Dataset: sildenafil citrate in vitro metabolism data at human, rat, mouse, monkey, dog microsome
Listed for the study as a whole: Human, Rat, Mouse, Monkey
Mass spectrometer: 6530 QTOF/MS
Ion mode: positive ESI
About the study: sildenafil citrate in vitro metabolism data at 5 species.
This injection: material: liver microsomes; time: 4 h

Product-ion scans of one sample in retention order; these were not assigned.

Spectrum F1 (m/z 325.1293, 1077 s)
-----
(202.908 999)
(194.877 554)
(140.960 364)
(173.046 340)
(105.069 335)
(132.915 315)
(178.875 276)
(110.958 266)
(204.905 232)
(137.923 217)
(171.866 217)
(120.956 215)
(237.985 213)
(127.883 209)
(178.945 158)
(244.894 156)
(128.969 151)
(150.952 118)
-----

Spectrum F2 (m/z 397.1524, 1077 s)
-----
(220.916 999)
(138.967 795)
(232.874 643)
(264.907 618)
(142.928 519)
(121.101 444)
(218.876 437)
(135.074 426)
(222.887 386)
(136.061 382)
(171.073 373)
(245.870 364)
(248.941 310)
(333.203 306)
(195.108 299)
(241.012 268)
(317.871 246)
(165.091 246)
-----

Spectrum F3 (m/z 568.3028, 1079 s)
-----
(100.046 999)
(306.980 679)
(452.912 550)
(402.748 535)
(100.990 485)
(422.796 295)
(159.063 258)
(438.934 254)
(216.103 202)
(425.131 193)
(350.144 176)
(386.811 176)
(277.902 162)
(176.074 157)
(277.939 157)
(476.833 138)
(332.070 126)
(507.234 124)
-----

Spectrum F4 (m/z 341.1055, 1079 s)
-----
(202.907 999)
(220.923 447)
(196.957 428)
(140.906 346)
(217.893 300)
(244.871 281)
(170.100 214)
(167.134 197)
(250.983 173)
(160.969 165)
(180.923 153)
(191.002 142)
(222.933 126)
(128.942 117)
(289.750 97)
(174.924 94)
(178.909 59)
(287.924 50)
-----

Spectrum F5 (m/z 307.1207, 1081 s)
-----
(217.051 999)
(161.061 534)
(202.027 500)
(146.037 429)
(189.058 427)
(118.045 356)
(218.057 332)
(133.066 307)
(174.032 286)
(147.038 188)
(132.059 184)
(154.884 182)
(103.054 169)
(119.011 167)
(202.915 139)
(162.062 127)
(115.057 127)
(128.938 126)
-----

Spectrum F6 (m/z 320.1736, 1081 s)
-----
(100.045 999)
(101.061 688)
(215.999 653)
(202.908 569)
(234.954 531)
(177.057 475)
(185.092 439)
(142.931 390)
(228.045 345)
(220.918 296)
(111.869 288)
(164.833 280)
(204.919 259)
(230.885 241)
(160.897 229)
(178.902 218)
(304.849 204)
(170.020 196)
-----

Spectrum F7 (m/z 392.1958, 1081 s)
-----
(100.047 999)
(202.890 620)
(136.059 448)
(154.950 345)
(200.920 340)
(259.839 317)
(145.008 303)
(229.014 236)
(156.883 218)
(221.063 194)
(250.831 167)
(290.897 167)
(252.888 150)
(108.043 109)
(155.110 109)
(258.109 103)
(174.874 103)
(178.893 97)
-----

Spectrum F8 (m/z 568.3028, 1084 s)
-----
(124.043 999)
(342.196 859)
(392.756 734)
(259.092 726)
(100.049 721)
(301.095 624)
(121.073 542)
(122.077 497)
(171.066 376)
(117.059 372)
(458.772 362)
(445.961 351)
(255.161 290)
(441.813 274)
(463.746 255)
(379.753 241)
(223.938 236)
(183.961 202)
-----

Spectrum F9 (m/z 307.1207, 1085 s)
-----
(217.053 999)
(161.058 511)
(118.042 385)
(133.067 310)
(202.026 301)
(189.054 286)
(174.033 208)
(202.910 154)
(146.038 151)
(105.072 143)
(190.066 98)
(171.050 92)
(103.054 85)
(218.056 79)
(203.038 78)
(230.051 65)
(145.064 64)
(229.047 61)
-----

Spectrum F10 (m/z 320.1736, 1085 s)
-----
(100.047 999)
(185.914 894)
(121.061 681)
(163.012 658)
(146.917 648)
(168.922 553)
(202.911 466)
(196.925 406)
(100.928 402)
(220.924 397)
(200.922 281)
(180.102 269)
(198.929 263)
(238.909 222)
(186.985 218)
(121.098 212)
(184.885 198)
(197.958 183)
-----

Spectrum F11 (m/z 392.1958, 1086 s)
-----
(100.049 999)
(242.892 822)
(122.054 665)
(136.061 647)
(119.042 630)
(198.977 597)
(102.057 504)
(168.946 412)
(226.932 397)
(193.102 388)
(143.921 371)
(214.856 351)
(100.106 235)
(176.071 231)
(116.885 212)
(167.031 190)
(242.932 173)
(289.112 166)
-----

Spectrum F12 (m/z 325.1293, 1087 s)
-----
(202.910 999)
(170.864 304)
(262.890 286)
(204.943 275)
(167.083 271)
(180.882 244)
(126.868 223)
(220.922 206)
(152.878 185)
(128.967 163)
(176.888 161)
(224.957 129)
(171.865 119)
(168.972 99)
(222.869 76)
(205.877 58)
(207.783 53)
(234.245 49)
-----

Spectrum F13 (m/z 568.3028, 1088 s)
-----
(161.055 999)
(321.076 594)
(390.837 506)
(377.146 492)
(100.048 451)
(232.083 375)
(340.149 364)
(364.944 269)
(449.233 240)
(333.763 214)
(112.987 196)
(436.937 177)
(124.993 167)
(113.057 164)
(267.120 145)
(101.069 144)
(213.255 134)
(490.831 106)
-----

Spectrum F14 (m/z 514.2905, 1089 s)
-----
(100.053 999)
(215.127 847)
(368.745 779)
(121.033 716)
(348.874 391)
(103.038 343)
(496.188 297)
(260.846 295)
(292.973 289)
(176.992 264)
(368.802 254)
(395.065 220)
(219.153 199)
(258.895 198)
(283.166 187)
(192.083 146)
(378.918 145)
(263.147 143)
-----

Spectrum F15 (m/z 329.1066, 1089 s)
-----
(153.020 999)
(102.093 722)
(122.950 617)
(186.938 548)
(184.864 520)
(180.071 485)
(180.929 450)
(159.909 443)
(179.937 397)
(112.900 388)
(221.064 375)
(140.914 363)
(125.941 348)
(181.074 318)
(118.911 303)
(222.934 291)
(164.945 275)
(200.919 268)
-----

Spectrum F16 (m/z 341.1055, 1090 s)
-----
(202.912 999)
(144.939 857)
(186.886 812)
(262.892 524)
(162.958 513)
(156.952 367)
(140.909 342)
(111.981 314)
(213.140 313)
(220.882 296)
(176.951 291)
(122.922 290)
(168.887 282)
(162.912 274)
(181.916 241)
(150.931 216)
(196.961 194)
(220.921 187)
-----

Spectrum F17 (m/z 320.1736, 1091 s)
-----
(100.048 999)
(202.904 743)
(184.903 405)
(121.030 283)
(146.036 270)
(137.968 258)
(142.951 237)
(240.847 199)
(227.004 114)
(179.905 114)
(160.889 114)
(172.994 114)
(196.961 111)
(125.058 108)
(139.059 104)
(109.062 101)
(217.197 97)
(217.054 92)
-----

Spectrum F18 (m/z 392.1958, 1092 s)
-----
(100.050 999)
(136.064 850)
(152.014 743)
(108.050 714)
(210.905 598)
(176.982 454)
(214.924 432)
(227.115 427)
(258.859 381)
(152.118 353)
(240.941 347)
(229.063 330)
(202.911 315)
(184.912 274)
(361.136 272)
(125.054 200)
(100.992 194)
(319.919 191)
-----

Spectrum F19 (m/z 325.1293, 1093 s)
-----
(202.907 999)
(123.063 489)
(160.955 372)
(153.983 337)
(125.062 325)
(166.959 271)
(136.996 237)
(196.968 227)
(160.890 164)
(264.895 163)
(198.912 142)
(176.879 137)
(157.065 116)
(192.882 110)
(203.902 107)
(127.890 99)
(131.086 92)
(139.919 90)
-----

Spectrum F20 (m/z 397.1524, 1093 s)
-----
(126.931 999)
(123.039 992)
(157.954 985)
(179.049 776)
(210.984 699)
(262.078 556)
(210.909 502)
(109.063 454)
(174.968 442)
(129.023 397)
(137.015 390)
(156.893 381)
(182.098 375)
(241.157 371)
(281.158 361)
(107.987 335)
(292.835 249)
(181.888 229)
-----

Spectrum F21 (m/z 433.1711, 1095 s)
-----
(255.128 999)
(299.117 979)
(300.125 421)
(254.098 340)
(213.071 275)
(283.122 270)
(176.981 260)
(256.119 232)
(260.052 224)
(227.100 219)
(229.078 203)
(183.048 168)
(259.847 168)
(228.108 162)
(284.129 154)
(225.072 144)
(352.836 141)
(129.037 139)
-----

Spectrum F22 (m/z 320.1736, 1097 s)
-----
(198.931 999)
(100.045 548)
(150.955 504)
(174.913 504)
(129.946 497)
(168.902 494)
(140.960 449)
(184.901 400)
(220.915 375)
(131.930 328)
(162.909 321)
(155.891 310)
(202.908 304)
(174.848 253)
(149.914 231)
(136.120 217)
(141.923 216)
(175.028 201)
-----

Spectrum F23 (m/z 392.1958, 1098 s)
-----
(153.016 999)
(228.874 400)
(100.053 380)
(214.932 313)
(236.124 239)
(108.041 216)
(244.927 198)
(272.986 162)
(229.894 156)
(298.937 153)
(136.058 151)
(317.179 148)
(170.866 140)
(144.919 136)
(287.006 135)
(298.858 128)
(196.949 118)
(209.088 117)
-----

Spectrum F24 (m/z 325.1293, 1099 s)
-----
(202.910 999)
(177.884 549)
(123.080 545)
(119.082 539)
(178.952 471)
(122.076 444)
(109.100 417)
(220.920 388)
(165.002 350)
(182.935 333)
(215.852 305)
(162.943 274)
(149.043 255)
(160.991 222)
(246.891 206)
(119.017 185)
(154.080 164)
(161.921 158)
-----

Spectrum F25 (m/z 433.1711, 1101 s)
-----
(283.118 999)
(299.113 977)
(255.124 760)
(166.095 410)
(256.122 203)
(300.110 197)
(145.052 171)
(186.071 166)
(214.064 153)
(124.939 149)
(231.861 142)
(285.124 125)
(167.914 115)
(317.049 113)
(117.054 103)
(269.071 102)
(211.093 97)
(300.857 97)
-----

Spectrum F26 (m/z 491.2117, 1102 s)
-----
(312.160 999)
(404.140 387)
(151.113 326)
(311.147 280)
(313.158 260)
(282.108 253)
(107.085 187)
(283.119 184)
(279.047 164)
(100.098 152)
(391.264 149)
(113.063 142)
(300.157 132)
(298.135 130)
(312.926 127)
(202.062 118)
(377.137 115)
(237.979 101)
-----

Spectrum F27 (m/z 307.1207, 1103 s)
-----
(217.052 999)
(161.060 498)
(202.026 414)
(118.040 407)
(133.066 339)
(146.037 332)
(189.056 209)
(162.058 135)
(115.054 120)
(174.034 113)
(203.032 112)
(147.043 106)
(202.909 105)
(134.068 99)
(129.036 83)
(103.057 80)
(112.963 75)
(214.054 75)
-----

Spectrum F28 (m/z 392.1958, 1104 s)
-----
(136.059 999)
(274.845 507)
(101.045 503)
(171.069 376)
(185.067 365)
(117.057 330)
(214.918 270)
(254.879 269)
(260.891 260)
(170.070 253)
(244.853 245)
(273.843 161)
(190.933 152)
(302.037 146)
(288.884 123)
(142.078 111)
(185.974 104)
(212.889 101)
-----

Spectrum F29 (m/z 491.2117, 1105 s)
-----
(312.161 999)
(404.145 537)
(311.155 330)
(283.113 307)
(299.112 284)
(100.096 216)
(378.136 213)
(351.941 184)
(296.125 160)
(195.061 148)
(391.152 140)
(101.069 139)
(377.132 137)
(284.116 133)
(298.140 132)
(325.161 115)
(198.883 110)
(393.126 109)
-----

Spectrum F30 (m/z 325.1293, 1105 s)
-----
(202.907 999)
(140.909 625)
(262.889 561)
(153.989 487)
(197.854 421)
(201.934 407)
(172.928 346)
(194.860 314)
(170.869 258)
(180.927 252)
(118.072 237)
(128.961 204)
(147.059 197)
(160.901 197)
(110.060 172)
(166.960 165)
(102.998 162)
(146.974 150)
-----

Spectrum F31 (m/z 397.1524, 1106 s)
-----
(331.199 999)
(349.914 392)
(327.008 383)
(110.049 366)
(120.982 260)
(120.958 250)
(204.951 242)
(234.899 240)
(244.894 200)
(119.038 197)
(280.900 194)
(290.897 162)
(257.901 139)
(262.872 133)
(150.982 131)
(198.886 131)
(202.778 121)
(265.071 109)
-----

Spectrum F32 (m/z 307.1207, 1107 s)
-----
(217.052 999)
(202.027 455)
(161.062 357)
(118.042 267)
(189.057 203)
(218.053 201)
(146.034 197)
(133.066 185)
(174.030 148)
(203.030 137)
(162.061 134)
(219.027 96)
(160.050 93)
(103.054 85)
(241.045 83)
(220.915 73)
(214.023 69)
(134.001 67)
-----

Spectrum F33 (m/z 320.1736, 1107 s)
-----
(100.050 999)
(202.906 489)
(198.926 478)
(184.896 471)
(148.959 431)
(290.892 424)
(110.080 411)
(128.943 347)
(129.022 323)
(149.027 252)
(170.942 238)
(274.076 191)
(118.085 171)
(217.060 157)
(120.959 150)
(290.939 150)
(108.963 137)
(221.194 136)
-----

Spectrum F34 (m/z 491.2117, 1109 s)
-----
(312.162 999)
(283.119 719)
(404.139 509)
(100.094 368)
(311.149 354)
(284.129 333)
(313.162 303)
(377.140 246)
(405.139 190)
(310.145 175)
(299.117 161)
(257.105 141)
(255.124 119)
(365.092 106)
(314.163 87)
(382.207 81)
(196.075 79)
(268.138 76)
-----

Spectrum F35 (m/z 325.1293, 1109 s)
-----
(202.910 999)
(178.950 296)
(155.872 185)
(155.082 146)
(180.931 139)
(190.932 129)
(125.055 115)
(120.956 110)
(172.935 108)
(165.043 87)
(186.907 84)
(124.956 83)
(100.950 78)
(214.966 66)
(220.873 64)
(115.015 63)
(133.896 59)
(222.035 53)
-----

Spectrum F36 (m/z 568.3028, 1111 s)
-----
(129.103 999)
(119.030 764)
(424.235 585)
(179.069 499)
(100.047 472)
(101.046 362)
(319.819 361)
(359.048 245)
(254.939 236)
(241.017 223)
(312.677 203)
(360.974 195)
(110.062 180)
(384.801 177)
(389.341 152)
(420.302 144)
(157.861 143)
(402.759 129)
-----

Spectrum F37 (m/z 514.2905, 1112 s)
-----
(319.808 999)
(221.106 933)
(136.065 813)
(125.102 709)
(117.051 691)
(383.211 536)
(227.102 516)
(364.921 504)
(360.800 462)
(269.189 427)
(181.086 376)
(277.802 365)
(382.782 343)
(363.140 292)
(386.949 273)
(244.924 193)
(335.145 164)
(327.074 149)
-----

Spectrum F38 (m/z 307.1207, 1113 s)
-----
(217.050 999)
(161.060 540)
(202.028 485)
(146.036 340)
(189.057 298)
(118.042 249)
(218.053 245)
(133.066 161)
(202.904 117)
(147.044 112)
(171.045 110)
(160.052 104)
(102.045 103)
(134.072 101)
(103.055 95)
(162.061 95)
(174.031 93)
(203.027 88)
-----

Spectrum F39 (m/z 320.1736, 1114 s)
-----
(100.049 999)
(162.060 546)
(121.067 306)
(205.052 305)
(189.067 262)
(188.923 252)
(245.024 229)
(206.927 227)
(138.906 224)
(103.035 175)
(116.972 173)
(160.910 166)
(184.894 156)
(140.953 102)
(123.071 99)
(119.085 75)
(180.023 73)
(190.921 69)
-----

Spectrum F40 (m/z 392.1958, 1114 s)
-----
(100.047 999)
(272.896 342)
(123.077 336)
(270.889 326)
(180.956 300)
(136.060 298)
(258.859 292)
(277.124 267)
(157.064 243)
(306.861 211)
(226.900 193)
(240.888 189)
(100.961 183)
(217.047 170)
(179.978 146)
(156.890 143)
(204.055 141)
(151.061 128)
-----

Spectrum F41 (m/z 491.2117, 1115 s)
-----
(312.160 999)
(404.140 511)
(283.119 375)
(284.124 237)
(313.166 224)
(377.131 208)
(100.097 160)
(405.141 149)
(311.154 147)
(282.110 114)
(285.133 112)
(297.136 94)
(295.150 75)
(227.060 66)
(298.141 56)
(378.144 55)
(314.163 50)
(139.071 46)
-----

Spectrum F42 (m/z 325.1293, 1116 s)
-----
(202.912 999)
(157.081 414)
(120.879 382)
(220.914 304)
(137.025 242)
(123.085 239)
(107.082 226)
(122.945 171)
(136.930 163)
(206.945 157)
(184.893 156)
(140.918 153)
(155.891 145)
(176.050 141)
(178.076 133)
(146.934 126)
(151.017 108)
(192.854 104)
-----

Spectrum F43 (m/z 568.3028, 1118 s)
-----
(355.103 999)
(134.069 745)
(171.064 534)
(250.884 329)
(286.876 282)
(489.697 276)
(456.802 257)
(339.064 193)
(269.142 191)
(294.777 175)
(254.950 172)
(422.853 171)
(344.826 153)
(302.990 151)
(263.075 142)
(551.321 135)
(100.874 135)
(370.067 131)
-----

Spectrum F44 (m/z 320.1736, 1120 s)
-----
(100.050 999)
(202.915 499)
(116.983 367)
(140.954 355)
(133.921 314)
(182.983 291)
(125.055 248)
(177.056 242)
(150.983 196)
(178.973 186)
(137.027 163)
(122.946 152)
(149.056 118)
(244.885 96)
(134.036 96)
(154.955 92)
(150.952 90)
(100.989 87)
-----

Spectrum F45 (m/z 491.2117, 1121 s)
-----
(312.161 999)
(404.141 627)
(283.124 516)
(311.152 460)
(313.166 412)
(100.095 253)
(325.163 242)
(164.918 164)
(238.063 128)
(331.081 128)
(116.094 122)
(284.125 119)
(254.077 118)
(349.119 114)
(255.117 105)
(361.125 87)
(379.131 85)
(327.181 84)
-----

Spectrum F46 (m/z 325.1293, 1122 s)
-----
(139.071 999)
(202.907 910)
(119.063 854)
(262.885 732)
(105.031 711)
(155.982 509)
(123.011 489)
(189.111 452)
(135.977 403)
(134.914 390)
(246.874 341)
(138.043 330)
(140.906 315)
(127.966 313)
(107.050 263)
(127.877 234)
(137.013 231)
(196.920 230)
-----

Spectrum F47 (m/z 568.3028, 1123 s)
-----
(311.149 999)
(430.021 770)
(125.057 606)
(100.046 566)
(171.067 415)
(104.054 410)
(253.085 344)
(364.807 287)
(513.180 254)
(287.097 243)
(223.050 188)
(311.292 166)
(113.019 160)
(392.942 157)
(122.063 155)
(477.676 145)
(192.117 139)
(370.153 133)
-----

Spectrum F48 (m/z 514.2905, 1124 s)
-----
(267.127 999)
(204.956 785)
(239.986 461)
(208.105 285)
(355.868 252)
(352.072 249)
(333.010 220)
(230.900 200)
(336.159 199)
(265.069 174)
(326.793 167)
(304.902 159)
(335.848 157)
(161.086 153)
(213.918 131)
(319.121 131)
(304.940 107)
(266.064 101)
-----

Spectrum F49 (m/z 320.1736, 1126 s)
-----
(100.048 999)
(198.931 555)
(144.921 379)
(162.913 358)
(134.040 298)
(157.968 282)
(143.083 278)
(158.891 254)
(122.951 225)
(184.896 222)
(202.903 219)
(166.945 164)
(315.710 152)
(106.070 146)
(216.940 103)
(108.980 103)
(172.935 85)
(140.919 81)
-----

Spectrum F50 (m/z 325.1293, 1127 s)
-----
(202.904 999)
(134.959 924)
(194.874 844)
(153.069 739)
(162.966 592)
(140.958 458)
(179.083 441)
(140.909 378)
(229.091 284)
(118.085 281)
(154.934 255)
(152.919 248)
(220.928 245)
(190.921 236)
(128.937 235)
(225.913 163)
(189.918 153)
(149.946 152)
-----

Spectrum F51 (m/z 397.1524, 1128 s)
-----
(252.896 999)
(145.018 857)
(182.956 621)
(191.026 534)
(274.845 434)
(179.027 390)
(294.821 358)
(274.895 352)
(250.906 324)
(218.874 275)
(176.890 260)
(168.915 247)
(215.874 230)
(325.123 227)
(136.061 226)
(380.292 183)
(278.322 172)
(220.905 168)
-----

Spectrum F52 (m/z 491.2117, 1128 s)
-----
(312.161 999)
(311.164 445)
(283.118 342)
(404.136 203)
(299.118 187)
(278.110 175)
(310.146 172)
(139.039 169)
(100.094 145)
(378.129 141)
(313.153 139)
(229.015 132)
(345.105 92)
(327.186 91)
(241.850 87)
(420.187 74)
(381.197 69)
(297.132 63)
-----

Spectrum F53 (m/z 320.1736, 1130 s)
-----
(100.048 999)
(202.906 768)
(128.947 566)
(130.901 341)
(148.963 338)
(144.910 276)
(101.046 264)
(100.988 254)
(167.951 236)
(136.141 228)
(101.016 183)
(143.044 171)
(167.039 159)
(140.910 130)
(112.968 130)
(170.879 126)
(152.895 116)
(204.913 116)
-----

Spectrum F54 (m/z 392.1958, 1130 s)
-----
(100.048 999)
(136.067 283)
(198.102 270)
(141.050 238)
(251.831 215)
(169.066 168)
(100.942 159)
(266.061 137)
(196.938 85)
(143.034 83)
(112.074 78)
(132.976 60)
(219.986 59)
(170.869 57)
(227.033 50)
(274.825 48)
(258.871 46)
(196.014 43)
-----

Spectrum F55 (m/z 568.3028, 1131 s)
-----
(100.047 999)
(136.060 939)
(145.065 666)
(239.062 548)
(128.081 395)
(330.778 368)
(118.055 354)
(553.215 342)
(310.827 312)
(406.846 222)
(325.145 196)
(435.788 189)
(553.782 160)
(121.105 149)
(363.779 130)
(373.807 104)
(432.887 98)
(562.383 83)
-----

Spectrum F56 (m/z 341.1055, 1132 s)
-----
(202.906 999)
(140.916 283)
(220.915 277)
(190.937 270)
(228.928 247)
(104.988 175)
(178.929 149)
(209.929 143)
(204.884 141)
(192.931 139)
(177.020 136)
(240.865 131)
(194.871 125)
(180.932 122)
(124.940 113)
(125.955 109)
(309.082 108)
(307.026 104)
-----

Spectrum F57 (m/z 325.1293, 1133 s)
-----
(202.911 999)
(206.921 832)
(162.129 785)
(262.885 761)
(120.960 561)
(125.935 535)
(143.874 499)
(220.926 496)
(160.965 449)
(136.096 420)
(109.060 403)
(125.048 353)
(166.983 327)
(107.087 290)
(156.870 245)
(182.937 240)
(102.994 227)
(210.881 212)
-----

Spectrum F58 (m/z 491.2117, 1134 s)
-----
(283.118 999)
(101.071 579)
(130.156 464)
(312.159 430)
(328.977 416)
(279.024 414)
(287.804 388)
(123.046 368)
(154.911 356)
(309.110 330)
(241.101 309)
(287.099 292)
(284.132 283)
(404.141 268)
(344.987 265)
(256.081 257)
(360.822 257)
(320.021 238)
-----

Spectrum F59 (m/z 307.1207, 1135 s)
-----
(217.052 999)
(202.025 392)
(161.062 366)
(146.042 288)
(189.055 252)
(118.042 244)
(133.068 191)
(218.051 168)
(174.033 146)
(134.065 113)
(191.064 99)
(105.067 96)
(121.028 79)
(134.000 76)
(215.070 61)
(229.044 59)
(113.980 58)
(105.029 50)
-----

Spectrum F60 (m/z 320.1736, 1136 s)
-----
(100.049 999)
(107.083 345)
(177.008 332)
(172.938 317)
(202.914 314)
(201.050 312)
(102.092 306)
(168.899 286)
(136.921 230)
(162.916 230)
(214.916 220)
(212.903 215)
(187.915 184)
(159.010 162)
(105.115 138)
(197.959 136)
(140.955 128)
(116.997 119)
-----
